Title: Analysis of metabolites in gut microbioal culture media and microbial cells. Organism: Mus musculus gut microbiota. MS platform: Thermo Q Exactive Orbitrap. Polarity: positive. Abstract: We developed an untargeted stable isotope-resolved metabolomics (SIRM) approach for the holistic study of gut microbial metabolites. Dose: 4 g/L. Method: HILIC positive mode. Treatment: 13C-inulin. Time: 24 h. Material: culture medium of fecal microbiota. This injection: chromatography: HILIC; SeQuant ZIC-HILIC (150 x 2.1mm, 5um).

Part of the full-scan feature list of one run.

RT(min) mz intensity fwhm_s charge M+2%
8.68 151.0696 2.8e6 10 - -
8.68 198.0968 2.6e6 13 - -
8.68 69.0342 2.3e6 9 - -
8.68 208.0094 2.1e6 13 - -
8.68 240.1187 1.9e6 11 - -
8.68 207.1059 1.8e6 13 - -
8.68 264.1293 1.7e6 11 - -
8.68 183.0399 1.7e6 7 - -
8.68 243.0971 1.3e6 9 - -
8.68 414.0989 9.3e5 7 - -
8.71 156.0476 8.2e6 9 - -
8.71 76.0400 7.9e6 10 - -
8.71 99.0920 6.7e6 13 - -
8.71 318.1291 5.3e6 13 - -
8.71 224.0769 5.3e6 9 - -
8.71 252.0354 4.4e6 10 - -
8.71 345.1949 4.1e6 13 - -
8.71 223.0735 3.5e6 10 - -
8.71 203.0369 3.4e6 9 - -
8.71 213.0690 3.3e6 13 - -
8.71 70.0659 3.2e6 7 - -
8.71 237.1196 3.2e6 13 - -
8.71 231.1449 3.0e6 16 - -
8.71 203.0660 3.0e6 10 - -
8.71 273.1076 2.7e6 13 - -
8.71 715.0621 2.6e6 43 - -
8.71 711.0678 2.6e6 43 - -
8.71 100.0219 2.4e6 38 - -
8.71 346.1977 2.2e6 14 - -
8.71 208.9935 2.1e6 7 - -
8.71 223.1292 2.1e6 9 - -
8.71 358.1711 1.9e6 13 - -
8.71 152.0566 1.9e6 17 - -
8.71 582.1879 1.9e6 9 - -
8.71 330.1940 1.9e6 9 - -
8.71 327.0131 1.7e6 20 - -
8.71 286.0403 1.7e6 13 - -
8.71 84.0449 1.7e6 7 - -
8.71 119.0452 1.7e6 7 - -
8.71 306.1942 1.7e6 11 - -
8.71 444.0554 1.6e6 41 - -
8.71 235.0920 1.5e6 14 - -
8.71 173.0556 1.4e6 9 - -
8.71 340.0464 1.4e6 40 - -
8.71 224.0043 1.3e6 9 - -
8.71 379.0045 1.3e6 9 - -
8.71 330.1288 1.3e6 10 - -
8.71 300.1184 1.1e6 7 - -
8.71 288.1564 1.0e6 9 - -
8.73 209.1032 7.6e6 9 - -
8.73 298.1795 6.9e6 10 - -
8.73 130.0499 6.9e6 13 - -
8.73 206.0931 5.9e6 9 - -
8.73 306.1668 5.8e6 10 - -
8.73 228.0354 5.3e6 9 - -
8.73 204.0864 4.6e6 10 - -
8.73 274.1327 3.9e6 9 - -
8.73 276.0645 3.9e6 9 - -
8.73 229.0816 3.9e6 10 - -
8.73 192.9987 3.8e6 9 - -
8.73 261.1078 3.4e6 10 - -
8.73 210.1065 3.3e6 9 - -
8.73 244.0815 3.2e6 9 - -
8.73 120.9777 3.1e6 9 - -
8.73 202.0529 3.0e6 7 - -
8.73 227.1022 2.9e6 26 - -
8.73 288.0473 2.8e6 13 - -
8.73 240.1750 2.5e6 13 - -
8.73 239.1386 2.5e6 14 - -
8.73 291.1180 2.3e6 10 - -
8.73 183.1151 2.2e6 10 - -
8.73 362.1015 2.0e6 9 - -
8.73 263.1142 2.0e6 6 - -
8.73 403.1814 1.9e6 41 - -
8.73 221.1119 1.9e6 7 - -
8.73 297.1760 1.9e6 10 - -
8.73 154.0965 1.8e6 7 - -
8.73 268.0924 1.8e6 7 - -
8.73 267.1097 1.8e6 14 - -
8.73 190.0893 1.8e6 7 - -
8.73 180.0864 1.5e6 6 - -
8.73 89.1078 1.5e6 17 - -
8.73 266.1065 1.4e6 7 - -
8.73 179.1015 1.4e6 20 - -
8.73 205.0900 1.4e6 6 - -
8.73 448.0495 1.2e6 43 - -
8.73 323.1650 1.0e6 10 - -
8.73 272.0888 1.0e6 6 - -
8.75 361.1708 7.9e6 14 1 -
8.75 207.0965 7.2e6 9 - -
8.75 208.0999 6.2e6 9 - -
8.75 213.0868 6.1e6 11 - -
8.75 176.0916 5.8e6 10 - -
8.75 321.1398 5.2e6 10 - -
8.75 389.2384 4.6e6 10 - -
8.75 289.1596 4.0e6 11 - -
8.75 315.1866 3.7e6 10 - -
8.75 265.1025 3.5e6 9 - -
8.75 297.1187 3.2e6 10 - -
8.75 227.0660 3.1e6 9 - -
